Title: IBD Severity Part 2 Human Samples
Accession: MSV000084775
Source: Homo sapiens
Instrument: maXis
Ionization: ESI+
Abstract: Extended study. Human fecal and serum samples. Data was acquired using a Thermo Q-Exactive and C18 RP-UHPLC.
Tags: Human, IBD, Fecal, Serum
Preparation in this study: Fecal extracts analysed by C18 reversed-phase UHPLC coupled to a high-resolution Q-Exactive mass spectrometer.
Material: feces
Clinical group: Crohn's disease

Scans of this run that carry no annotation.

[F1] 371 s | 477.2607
[395.225, 14]
[413.238, 23]
[414.239, 8]
[431.248, 81]
[432.252, 17]
[449.258, 100]
[450.262, 39]
[451.264, 6]
[467.266, 23]
[468.268, 6]

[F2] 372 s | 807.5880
[357.279, 16]
[415.283, 100]
[416.285, 30]
[417.287, 4]
[433.294, 24]
[434.295, 7]

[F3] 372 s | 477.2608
[395.228, 16]
[413.236, 30]
[414.241, 7]
[431.248, 86]
[432.250, 23]
[433.252, 4]
[449.258, 100]
[450.262, 31]
[451.267, 7]
[467.268, 19]

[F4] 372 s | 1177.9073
[357.281, 100]
[358.285, 20]
[375.289, 41]
[376.295, 14]
[393.300, 10]
[749.567, 6]
[785.594, 22]
[786.596, 13]

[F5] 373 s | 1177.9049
[357.280, 100]
[358.283, 28]
[359.286, 4]
[375.292, 30]
[376.293, 7]
[393.301, 6]
[785.595, 20]
[786.598, 12]

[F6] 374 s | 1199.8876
[357.282, 5]
[415.284, 100]
[416.285, 31]
[433.292, 27]
[434.294, 7]
[807.574, 31]
[808.577, 17]
[809.582, 6]

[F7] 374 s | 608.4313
[357.280, 100]
[358.283, 38]
[359.285, 8]
[415.284, 11]
[431.247, 14]
[433.285, 5]
[449.261, 36]
[450.261, 8]
[467.263, 6]

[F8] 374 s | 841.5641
[357.278, 26]
[358.286, 20]
[407.192, 10]
[410.192, 10]
[416.304, 10]
[431.255, 31]
[447.232, 17]
[449.254, 100]
[450.271, 32]
[467.261, 35]
[468.266, 28]
[582.874, 14]
[628.392, 14]
[823.541, 60]
[824.537, 16]
[826.565, 11]

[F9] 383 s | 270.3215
[58.963, 5]
[74.933, 6]
[132.928, 5]
[160.924, 5]
[184.208, 11]
[186.223, 100]
[187.224, 21]

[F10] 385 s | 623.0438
[331.956, 8]
[353.958, 5]
[393.971, 20]
[413.979, 11]
[415.973, 12]
[455.987, 14]
[475.992, 22]
[477.991, 35]
[540.007, 100]
[541.008, 14]
[558.016, 35]

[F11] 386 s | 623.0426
[125.993, 4]
[289.944, 7]
[290.929, 4]
[291.941, 6]
[331.955, 10]
[351.960, 7]
[373.967, 4]
[393.972, 19]
[413.979, 13]
[415.973, 10]
[455.989, 17]
[457.986, 7]
[475.992, 24]
[477.991, 42]
[540.005, 100]
[541.011, 14]
[558.017, 35]

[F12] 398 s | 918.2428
[297.207, 17]
[644.010, 100]
[645.013, 15]
[646.024, 5]

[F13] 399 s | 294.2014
[84.017, 6]
[93.024, 13]
[99.022, 13]
[100.991, 6]
[109.102, 5]
[112.029, 100]
[113.031, 6]
[121.034, 20]
[131.003, 92]
[149.013, 35]
[167.023, 15]
[223.049, 46]
[224.057, 6]
[225.046, 5]
[239.134, 24]
[257.145, 30]
[275.154, 48]
[276.159, 5]

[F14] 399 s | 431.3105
[71.085, 7]
[97.101, 6]
[112.029, 34]
[121.033, 21]
[131.003, 14]
[183.178, 13]
[203.113, 100]
[204.114, 11]
[223.052, 33]
[239.130, 8]
[257.141, 13]
[275.155, 15]
[294.196, 52]
[294.695, 23]
[295.198, 8]
[313.166, 11]
[331.180, 41]
[349.192, 32]

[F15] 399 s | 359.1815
[112.992, 6]
[149.012, 6]
[233.109, 5]
[239.134, 31]
[240.138, 6]
[257.145, 29]
[258.150, 4]
[275.154, 100]
[276.156, 5]
[277.162, 7]
[293.166, 32]

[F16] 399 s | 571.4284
[112.029, 6]
[203.112, 15]
[223.051, 4]
[294.198, 10]
[297.204, 100]
[298.206, 17]

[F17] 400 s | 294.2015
[93.020, 17]
[95.086, 11]
[96.088, 8]
[98.976, 8]
[99.020, 10]
[112.029, 95]
[112.992, 14]
[119.004, 11]
[121.034, 47]
[131.003, 100]
[132.004, 8]
[149.012, 51]
[167.027, 11]
[203.111, 8]
[223.051, 65]
[239.133, 25]
[257.144, 27]
[275.153, 59]

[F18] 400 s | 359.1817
[107.089, 4]
[112.992, 7]
[131.003, 9]
[239.133, 52]
[240.139, 7]
[243.129, 4]
[257.144, 48]
[258.146, 9]
[259.153, 4]
[261.146, 4]
[275.155, 100]
[276.161, 13]
[293.166, 23]

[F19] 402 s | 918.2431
[224.948, 5]
[297.206, 21]
[298.207, 6]
[644.009, 100]
[645.010, 12]

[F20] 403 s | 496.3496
[104.107, 52]
[125.000, 6]
[184.075, 100]
[185.081, 10]
[223.093, 8]
[260.032, 6]
[313.171, 8]
[375.105, 6]
[403.083, 6]

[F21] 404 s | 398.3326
[85.030, 9]
[112.992, 10]
[131.002, 5]
[136.932, 7]
[149.013, 7]
[212.080, 4]
[215.094, 5]
[227.127, 6]
[239.132, 52]
[257.143, 72]
[258.147, 11]
[275.153, 100]
[276.159, 17]
[283.171, 6]
[293.165, 27]
[311.175, 7]
[359.178, 5]

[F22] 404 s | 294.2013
[71.088, 5]
[93.022, 8]
[98.976, 6]
[112.029, 29]
[112.991, 12]
[121.034, 9]
[131.002, 100]
[149.013, 71]
[167.024, 30]
[183.176, 5]
[203.113, 10]
[223.050, 47]
[239.133, 32]
[257.143, 51]
[257.212, 5]
[258.147, 8]
[275.154, 74]
[276.156, 10]

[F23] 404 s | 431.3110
[95.086, 4]
[112.030, 11]
[131.004, 6]
[149.015, 5]
[183.177, 7]
[203.113, 53]
[212.119, 12]
[223.050, 15]
[257.214, 6]
[275.154, 7]
[294.195, 100]
[294.698, 34]
[295.199, 8]
[303.203, 10]
[331.181, 33]
[349.193, 22]

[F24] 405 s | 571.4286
[203.112, 6]
[294.196, 20]
[294.697, 9]
[297.204, 100]
[298.208, 15]
[331.180, 4]
[349.190, 4]

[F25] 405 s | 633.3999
[239.133, 26]
[257.144, 37]
[275.155, 89]
[276.159, 9]
[293.164, 33]
[294.170, 7]
[301.170, 6]
[313.170, 42]
[314.169, 6]
[331.181, 63]
[332.188, 12]
[349.191, 16]
[359.175, 100]
[360.180, 15]
[377.185, 44]
[378.190, 14]
[513.348, 10]
[514.350, 6]

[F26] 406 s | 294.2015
[93.022, 9]
[95.088, 6]
[98.976, 8]
[109.102, 5]
[112.029, 30]
[112.991, 9]
[121.034, 6]
[131.003, 90]
[149.014, 47]
[167.025, 13]
[203.113, 9]
[223.050, 36]
[239.133, 30]
[240.135, 5]
[257.143, 37]
[257.214, 6]
[275.154, 100]
[276.157, 11]

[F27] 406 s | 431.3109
[95.087, 4]
[112.028, 16]
[131.002, 6]
[183.174, 6]
[203.113, 44]
[212.117, 14]
[223.050, 11]
[257.144, 5]
[257.211, 7]
[275.154, 9]
[294.197, 100]
[294.698, 23]
[295.199, 6]
[303.198, 5]
[303.701, 4]
[331.180, 25]
[349.191, 19]

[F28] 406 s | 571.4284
[203.113, 6]
[294.196, 19]
[294.698, 6]
[297.204, 100]
[298.208, 20]
[331.181, 4]

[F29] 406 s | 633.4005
[239.132, 25]
[257.145, 36]
[258.144, 8]
[275.153, 100]
[276.156, 14]
[293.164, 21]
[313.168, 37]
[314.171, 9]
[331.180, 49]
[332.183, 11]
[349.191, 9]
[359.175, 89]
[360.176, 22]
[377.184, 40]
[378.190, 16]
[379.194, 8]
[495.331, 7]
[513.346, 11]

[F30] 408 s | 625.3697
[477.991, 6]
[540.006, 13]
[558.016, 5]
[622.029, 100]
[623.031, 27]

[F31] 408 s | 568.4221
[294.196, 12]
[297.204, 100]
[298.209, 13]

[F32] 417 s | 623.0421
[331.954, 10]
[351.960, 6]
[393.973, 17]
[413.978, 12]
[415.973, 10]
[455.988, 17]
[475.994, 21]
[477.989, 40]
[478.991, 5]
[540.006, 100]
[541.008, 15]
[558.017, 33]

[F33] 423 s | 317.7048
[97.992, 16]
[109.103, 16]
[119.086, 9]
[121.101, 12]
[123.117, 8]
[133.101, 12]
[147.115, 12]
[161.131, 10]
[175.149, 9]
[189.160, 10]
[197.105, 7]
[203.181, 8]
[216.154, 26]
[217.118, 7]
[225.161, 100]
[233.154, 8]
[238.147, 11]
[247.155, 20]

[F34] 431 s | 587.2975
[164.920, 8]
[180.102, 43]
[282.109, 6]
[297.129, 8]
[299.140, 100]
[300.146, 10]
[301.156, 8]
[303.175, 11]
[382.852, 4]
[464.218, 19]
[558.016, 7]

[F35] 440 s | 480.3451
[239.132, 30]
[257.144, 50]
[258.146, 8]
[275.155, 100]
[276.155, 16]
[293.165, 27]
[311.174, 5]

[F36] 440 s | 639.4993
[221.141, 4]
[239.132, 24]
[240.138, 5]
[257.144, 50]
[258.149, 6]
[275.154, 100]
[276.158, 16]
[293.162, 32]
[294.178, 4]
[311.173, 4]
[439.309, 11]
[440.319, 4]
[457.318, 13]
[475.331, 5]
[637.461, 7]

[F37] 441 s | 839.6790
[239.135, 14]
[257.143, 18]
[275.156, 65]
[293.164, 12]
[439.311, 73]
[440.315, 22]
[441.319, 5]
[457.322, 100]
[458.323, 23]
[459.335, 4]
[475.335, 29]
[476.334, 5]

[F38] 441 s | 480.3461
[239.131, 27]
[257.143, 41]
[258.148, 4]
[275.155, 100]
[276.155, 11]
[293.164, 21]
[294.169, 4]

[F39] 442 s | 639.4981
[239.134, 35]
[257.144, 52]
[258.148, 6]
[275.154, 100]
[276.156, 21]
[279.151, 5]
[293.134, 5]
[293.165, 34]
[294.168, 5]
[439.318, 14]
[440.313, 8]
[457.327, 13]
[475.333, 5]
[476.343, 4]
[637.472, 12]

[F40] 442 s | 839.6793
[239.134, 19]
[257.146, 22]
[275.153, 51]
[276.158, 7]
[293.164, 24]
[439.312, 100]
[440.313, 27]
[441.301, 4]
[457.320, 93]
[458.323, 33]
[459.329, 6]
[475.332, 23]
[476.337, 6]

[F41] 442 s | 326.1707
[84.962, 9]
[209.077, 4]
[239.133, 56]
[257.144, 49]
[258.143, 7]
[275.154, 100]
[276.156, 10]
[279.144, 4]
[293.167, 16]

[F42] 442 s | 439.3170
[201.187, 4]
[239.134, 34]
[240.136, 5]
[257.143, 44]
[258.149, 8]
[275.154, 100]
[276.159, 15]
[293.165, 25]
[437.195, 6]

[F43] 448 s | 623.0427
[331.954, 12]
[333.950, 5]
[351.960, 7]
[393.971, 20]
[395.968, 5]
[413.976, 12]
[415.973, 12]
[455.989, 18]
[457.982, 6]
[475.995, 23]
[477.989, 44]
[540.007, 100]
[541.009, 15]
[558.017, 31]

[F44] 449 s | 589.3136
[180.104, 19]
[299.139, 100]
[300.144, 10]
[301.155, 9]
[303.170, 9]
[464.218, 16]

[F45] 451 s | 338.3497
[69.073, 5]
[84.958, 6]
[110.978, 8]
[121.104, 6]
[124.991, 4]
[153.021, 5]
[185.048, 4]
[227.096, 4]
[237.120, 4]
[321.212, 100]
[322.219, 10]
[336.306, 8]

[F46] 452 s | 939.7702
[345.240, 5]
[357.232, 5]
[639.487, 100]
[640.491, 40]
[641.489, 11]

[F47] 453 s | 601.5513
[111.118, 12]
[125.097, 11]
[135.118, 16]
[139.113, 14]
[149.134, 19]
[153.128, 15]
[163.148, 16]
[167.144, 15]
[177.164, 15]
[181.160, 14]
[191.181, 10]
[195.177, 10]
[247.243, 66]
[248.247, 13]
[265.254, 100]
[266.258, 25]
[283.264, 82]
[284.267, 14]

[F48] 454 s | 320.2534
[97.103, 10]
[125.095, 11]
[131.003, 11]
[135.123, 16]
[149.020, 10]
[163.151, 19]
[191.175, 13]
[241.108, 9]
[261.134, 12]
[265.252, 12]
[267.166, 27]
[285.177, 32]
[286.177, 14]
[303.184, 100]
[304.188, 22]
[318.160, 14]

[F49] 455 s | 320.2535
[71.085, 12]
[93.072, 13]
[112.030, 9]
[121.105, 13]
[122.110, 9]
[131.004, 32]
[135.118, 11]
[149.134, 18]
[237.086, 9]
[265.104, 12]
[267.166, 48]
[268.167, 10]
[275.155, 12]
[283.162, 16]
[285.175, 23]
[303.183, 100]
[304.188, 14]
[315.198, 10]

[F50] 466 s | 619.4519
[290.929, 5]
[331.956, 5]
[333.951, 5]
[351.959, 4]
[393.971, 20]
[413.980, 6]
[415.971, 11]
[455.987, 21]
[475.992, 17]
[477.991, 35]
[540.006, 100]
[541.010, 7]
[558.015, 28]

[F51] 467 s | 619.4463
[291.937, 4]
[331.954, 8]
[351.964, 5]
[393.971, 14]
[413.978, 11]
[415.975, 11]
[455.989, 15]
[457.987, 6]
[475.994, 21]
[477.990, 27]
[478.986, 4]
[540.005, 100]
[541.008, 7]
[558.018, 27]
[619.440, 9]

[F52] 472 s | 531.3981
[123.070, 100]
[188.918, 82]
[423.007, 82]

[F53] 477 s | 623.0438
[289.946, 5]
[331.955, 9]
[351.961, 7]
[373.964, 6]
[393.970, 20]
[413.977, 11]
[415.972, 11]
[455.989, 15]
[457.983, 6]
[475.993, 22]
[477.990, 38]
[478.986, 5]
[540.007, 100]
[541.009, 14]
[558.015, 32]

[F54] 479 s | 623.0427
[289.941, 5]
[290.928, 4]
[331.955, 12]
[351.962, 6]
[393.971, 20]
[395.972, 4]
[413.977, 12]
[415.973, 14]
[455.988, 15]
[457.985, 5]
[475.995, 17]
[477.991, 36]
[478.997, 5]
[540.007, 100]
[541.010, 12]
[558.017, 32]
[559.014, 5]

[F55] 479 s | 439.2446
[165.096, 6]
[319.197, 61]
[320.199, 17]
[321.201, 6]
[337.204, 100]
[338.208, 16]
[355.215, 22]
[356.220, 6]

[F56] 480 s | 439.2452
[68.995, 5]
[319.194, 52]
[320.203, 8]
[337.205, 100]
[338.209, 27]
[339.202, 6]
[391.831, 5]

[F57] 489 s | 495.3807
[221.084, 7]
[267.165, 29]
[285.173, 41]
[286.174, 5]
[303.185, 100]
[304.191, 15]

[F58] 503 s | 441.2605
[321.209, 34]
[322.217, 6]
[322.245, 6]
[323.213, 5]
[339.222, 100]
[340.230, 9]
[357.232, 28]
[358.236, 5]

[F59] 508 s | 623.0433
[289.944, 7]
[331.955, 6]
[351.961, 5]
[393.972, 14]
[413.981, 8]
[415.975, 19]
[455.989, 20]
[457.983, 4]
[475.994, 18]
[477.990, 36]
[478.988, 6]
[540.008, 100]
[541.011, 13]
[558.017, 29]

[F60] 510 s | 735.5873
[376.274, 11]
[376.778, 4]
[379.283, 100]
[380.287, 25]

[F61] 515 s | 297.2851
[67.056, 37]
[69.071, 68]
[79.055, 76]
[81.071, 40]
[82.073, 14]
[83.087, 81]
[91.055, 24]
[93.070, 100]
[95.086, 71]
[97.066, 50]
[97.102, 46]
[107.086, 78]
[109.102, 20]
[111.083, 27]
[121.102, 57]
[135.118, 45]
[139.112, 15]
[149.132, 24]

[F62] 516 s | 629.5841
[95.085, 4]
[109.102, 7]
[121.102, 9]
[123.043, 4]
[135.118, 7]
[149.133, 7]
[151.145, 5]
[178.166, 4]
[185.154, 4]
[191.181, 5]
[227.203, 4]
[247.243, 48]
[249.260, 4]
[265.254, 78]
[266.253, 7]
[297.281, 100]
[298.286, 13]

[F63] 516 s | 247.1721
[83.062, 4]
[93.071, 6]
[95.085, 4]
[117.959, 4]
[121.103, 5]
[124.088, 100]
[125.091, 7]
[135.117, 7]
[148.088, 19]
[165.113, 11]

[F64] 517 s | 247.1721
[79.056, 5]
[83.061, 7]
[95.087, 6]
[97.104, 6]
[107.058, 6]
[115.965, 7]
[117.960, 5]
[121.103, 9]
[124.088, 100]
[125.090, 10]
[134.981, 5]
[135.116, 6]
[148.086, 16]
[152.987, 4]
[165.117, 10]

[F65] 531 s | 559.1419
[90.980, 4]
[158.961, 4]
[161.984, 3]
[224.076, 4]
[288.003, 3]
[544.505, 3]
[559.134, 100]

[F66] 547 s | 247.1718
[66.034, 5]
[67.040, 5]
[83.062, 13]
[107.062, 7]
[121.967, 5]
[124.088, 100]
[125.089, 5]
[148.088, 13]
[149.090, 5]

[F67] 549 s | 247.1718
[83.062, 22]
[107.061, 22]
[108.057, 5]
[124.089, 100]
[125.091, 15]
[148.089, 11]

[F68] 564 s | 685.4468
[82.002, 73]
[82.945, 75]
[117.963, 100]
[277.135, 82]
[284.819, 81]
[340.783, 97]
[641.194, 84]
[642.188, 81]

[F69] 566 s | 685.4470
[684.419, 3]
[685.434, 100]

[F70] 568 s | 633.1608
[73.049, 44]
[149.040, 35]
[223.066, 82]
[225.058, 76]
[283.045, 40]
[284.814, 56]
[300.062, 47]
[356.077, 93]
[357.071, 45]
[358.069, 100]

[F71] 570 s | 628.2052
[73.047, 13]
[91.060, 10]
[167.059, 10]
[223.063, 42]
[225.046, 17]
[226.039, 9]
[281.050, 16]
[283.045, 11]
[285.015, 37]
[286.012, 12]
[299.062, 40]
[355.071, 100]
[356.075, 59]
[357.068, 21]
[359.033, 33]
[371.099, 30]
[430.086, 16]
[625.048, 15]

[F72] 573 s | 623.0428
[289.945, 6]
[291.939, 5]
[331.957, 8]
[351.961, 5]
[393.972, 15]
[413.976, 7]
[415.976, 10]
[455.988, 11]
[475.994, 20]
[477.990, 33]
[478.991, 6]
[540.007, 100]
[541.010, 13]
[558.016, 28]
[559.015, 5]

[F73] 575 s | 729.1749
[241.204, 4]
[592.145, 5]
[645.100, 5]
[663.120, 9]
[664.118, 6]
[685.433, 100]
[686.439, 47]
[687.441, 12]

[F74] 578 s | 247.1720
[66.036, 6]
[83.063, 4]
[107.061, 15]
[124.088, 100]
[125.086, 5]
[148.089, 23]
